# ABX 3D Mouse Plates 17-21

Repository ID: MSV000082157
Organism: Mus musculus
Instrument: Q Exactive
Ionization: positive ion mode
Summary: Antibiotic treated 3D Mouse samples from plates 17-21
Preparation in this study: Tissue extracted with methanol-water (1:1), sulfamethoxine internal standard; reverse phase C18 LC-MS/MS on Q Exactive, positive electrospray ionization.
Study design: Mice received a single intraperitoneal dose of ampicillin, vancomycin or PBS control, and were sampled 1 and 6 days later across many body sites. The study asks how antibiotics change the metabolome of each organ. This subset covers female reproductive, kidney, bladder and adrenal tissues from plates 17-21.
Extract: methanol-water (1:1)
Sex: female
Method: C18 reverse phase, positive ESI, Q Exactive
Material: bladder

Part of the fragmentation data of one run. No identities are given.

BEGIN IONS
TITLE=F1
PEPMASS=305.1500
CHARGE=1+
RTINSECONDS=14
106.9510 10
122.9247 100
124.9381 3
142.9489 10
169.9860 39
191.0766 13
226.9697 3
236.9054 10
237.0692 16
286.9901 3
END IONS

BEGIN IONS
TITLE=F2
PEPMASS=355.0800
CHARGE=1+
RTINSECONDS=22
50.9384 4
63.0128 4
82.8723 5
102.9675 5
130.0501 27
131.0455 34
131.9933 6
146.1067 5
152.8101 5
177.0331 100
179.0484 7
209.0048 11
211.0213 9
235.0208 27
END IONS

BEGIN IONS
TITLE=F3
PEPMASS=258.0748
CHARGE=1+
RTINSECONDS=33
57.0415 4
59.9951 3
64.9244 4
86.0967 4
91.0232 4
104.1070 100
124.9998 4
146.0130 5
164.0228 6
206.1615 4
END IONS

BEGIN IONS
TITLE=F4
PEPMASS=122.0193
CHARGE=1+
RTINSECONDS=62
60.9869 3
62.9295 2
72.9375 8
78.9973 5
80.0498 1
80.9454 1
80.9928 1
84.9599 3
90.9478 4
95.0493 1
97.0077 20
99.0031 5
104.0087 3
108.9581 1
113.9635 1
116.9662 3
120.0235 1
122.0193 100
END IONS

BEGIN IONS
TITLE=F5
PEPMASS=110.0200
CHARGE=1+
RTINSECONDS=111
67.0546 2
69.9343 12
72.9375 6
77.9991 18
87.0042 100
88.0043 10
90.9478 3
96.0092 6
97.0096 3
105.0034 3
END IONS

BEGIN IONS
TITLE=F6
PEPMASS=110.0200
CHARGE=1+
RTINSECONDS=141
69.9344 10
72.9374 6
77.9990 9
81.0700 2
87.0041 100
88.0044 8
96.0094 9
END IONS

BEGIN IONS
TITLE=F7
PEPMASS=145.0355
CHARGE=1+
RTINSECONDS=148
78.9974 3
84.9600 10
97.0077 6
102.9704 2
104.0086 3
121.9665 6
122.0193 100
126.9556 3
128.0494 2
145.0353 3
END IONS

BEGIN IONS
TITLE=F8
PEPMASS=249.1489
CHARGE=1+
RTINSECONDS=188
50.0769 4
84.9597 7
108.0101 6
177.0915 44
185.9277 15
203.9380 10
208.9441 25
226.9546 37
249.1487 100
END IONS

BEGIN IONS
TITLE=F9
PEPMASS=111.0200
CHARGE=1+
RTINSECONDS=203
55.0548 4
69.0905 4
69.9345 28
70.0653 4
70.9421 90
70.9582 43
72.9376 6
77.9991 19
87.0042 90
88.0043 100
88.9524 25
88.9683 7
89.0020 6
93.0702 4
96.0093 5
97.0096 52
98.0073 6
105.0032 4
END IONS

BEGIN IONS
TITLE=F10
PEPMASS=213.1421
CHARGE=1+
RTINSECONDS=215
57.9410 2
110.0305 2
125.9385 2
129.0479 29
131.0277 11
145.0428 36
147.0219 2
149.9412 4
179.1002 5
195.1316 30
197.1109 13
213.1419 100
END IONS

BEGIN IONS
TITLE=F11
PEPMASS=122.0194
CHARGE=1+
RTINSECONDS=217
56.9653 2
60.9870 3
62.9295 5
70.0131 2
71.9407 1
72.9375 19
78.9974 5
79.0182 19
80.9304 5
88.0233 2
90.9478 10
97.0077 23
98.9554 1
99.0034 5
100.0244 5
116.9660 5
118.0349 1
122.0193 100
END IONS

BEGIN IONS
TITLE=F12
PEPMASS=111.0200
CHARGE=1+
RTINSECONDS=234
55.0550 3
55.9351 2
69.9343 20
70.9422 34
70.9582 39
77.9992 12
78.9996 2
83.0495 4
87.0041 76
88.0044 100
88.9525 15
88.9684 11
89.0021 16
90.9480 2
96.0098 3
97.0097 42
98.0077 7
END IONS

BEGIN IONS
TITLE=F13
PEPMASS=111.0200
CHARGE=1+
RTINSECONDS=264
69.9344 18
70.9422 20
70.9582 36
77.9989 4
78.9991 3
83.0606 4
87.0042 38
88.0044 100
88.9525 8
88.9685 11
89.0020 20
97.0096 42
98.0073 9
END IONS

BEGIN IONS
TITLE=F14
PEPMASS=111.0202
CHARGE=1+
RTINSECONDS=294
55.9349 4
69.9343 17
70.9421 19
70.9582 33
77.9989 6
87.0041 41
88.0043 100
88.9524 7
88.9686 13
89.0020 19
96.0092 3
97.0096 43
98.0071 8
106.0146 2
END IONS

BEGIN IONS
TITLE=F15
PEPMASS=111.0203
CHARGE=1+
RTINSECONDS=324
55.9351 4
69.9343 15
70.9422 26
70.9582 30
72.9378 2
77.9990 14
78.9994 3
87.0042 94
88.0044 100
88.9525 10
88.9685 10
89.0020 23
90.9482 3
96.0093 7
97.0097 48
98.0074 8
106.0151 3
END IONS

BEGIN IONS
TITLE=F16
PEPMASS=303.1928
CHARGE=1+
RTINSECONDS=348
208.8828 12
226.8938 39
257.8770 7
285.1826 40
303.1932 100
END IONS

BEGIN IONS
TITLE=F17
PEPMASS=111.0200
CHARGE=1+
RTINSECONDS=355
55.9349 4
69.9344 10
70.9422 18
70.9583 21
72.9375 4
77.9990 16
78.9991 3
87.0042 85
88.0044 100
88.9525 9
88.9686 8
89.0021 18
90.9478 2
96.0093 6
97.0097 40
98.0073 9
106.0151 2
END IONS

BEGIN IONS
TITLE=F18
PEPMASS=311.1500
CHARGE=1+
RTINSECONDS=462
126.0247 5
131.0002 34
143.0004 16
157.0156 9
167.0372 6
170.9951 24
171.0317 6
174.9901 51
181.0523 6
185.0107 50
185.0475 6
189.0056 100
195.0668 5
199.0264 26
203.0210 50
209.0840 6
217.0364 6
309.1355 6
END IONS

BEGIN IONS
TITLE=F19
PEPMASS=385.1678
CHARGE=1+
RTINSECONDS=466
130.9999 8
140.9850 10
169.0165 10
170.9956 11
174.9901 34
183.0317 8
184.0743 9
185.0107 20
189.0056 79
203.0216 12
205.0163 12
209.0107 10
211.0265 10
215.0206 8
223.0273 10
237.0428 8
263.0571 7
385.1673 100
END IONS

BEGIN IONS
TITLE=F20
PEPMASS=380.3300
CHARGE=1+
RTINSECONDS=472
100.0912 2
129.0485 3
138.0101 2
145.0431 4
161.1338 2
172.1126 13
380.3320 100
END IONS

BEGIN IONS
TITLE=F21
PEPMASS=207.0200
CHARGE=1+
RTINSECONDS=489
115.9641 100
116.9724 5
133.9747 29
156.9910 3
165.9909 7
184.0016 12
END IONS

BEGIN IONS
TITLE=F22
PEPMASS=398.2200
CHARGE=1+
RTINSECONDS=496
115.9642 60
118.9678 38
160.9908 28
175.0060 60
176.9858 66
179.0010 22
184.0730 12
189.0222 20
191.0014 76
205.0176 23
315.1634 35
316.1645 22
333.1732 100
333.8251 13
334.1778 42
335.1705 24
351.1840 45
352.1885 25
END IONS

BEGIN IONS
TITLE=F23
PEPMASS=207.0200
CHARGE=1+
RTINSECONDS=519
113.9640 3
115.9642 100
116.9725 4
133.9747 27
156.9909 3
165.9912 8
184.0016 11
END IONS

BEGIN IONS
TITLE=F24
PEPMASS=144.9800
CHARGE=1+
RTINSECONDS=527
62.9295 19
103.9556 11
121.9662 100
144.9822 4
END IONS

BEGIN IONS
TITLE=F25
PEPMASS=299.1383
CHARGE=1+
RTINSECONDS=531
53.9471 4
69.0419 5
124.8875 5
125.9464 5
157.7982 6
170.1789 5
204.1488 5
234.9001 9
235.8971 21
240.1251 5
271.1440 22
299.1399 100
END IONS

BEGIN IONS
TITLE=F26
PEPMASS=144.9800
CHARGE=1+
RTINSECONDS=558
62.9295 17
103.9556 10
121.9662 100
144.9823 4
END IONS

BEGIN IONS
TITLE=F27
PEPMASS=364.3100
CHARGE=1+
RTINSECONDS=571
81.0700 7
120.0234 7
157.1008 7
181.1009 8
183.1166 25
195.1172 37
196.1243 45
197.1322 37
198.1400 8
209.1323 100
210.1405 25
211.1474 27
223.1478 11
224.1550 13
225.1633 10
251.1792 48
349.2890 8
364.3127 91
END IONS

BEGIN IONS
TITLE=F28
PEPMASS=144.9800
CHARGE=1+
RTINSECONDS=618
62.9295 19
103.9558 10
121.9662 100
144.9821 2
END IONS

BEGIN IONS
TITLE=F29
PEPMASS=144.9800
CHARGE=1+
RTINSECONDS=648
62.9295 18
103.9557 11
121.9662 100
144.9819 4
END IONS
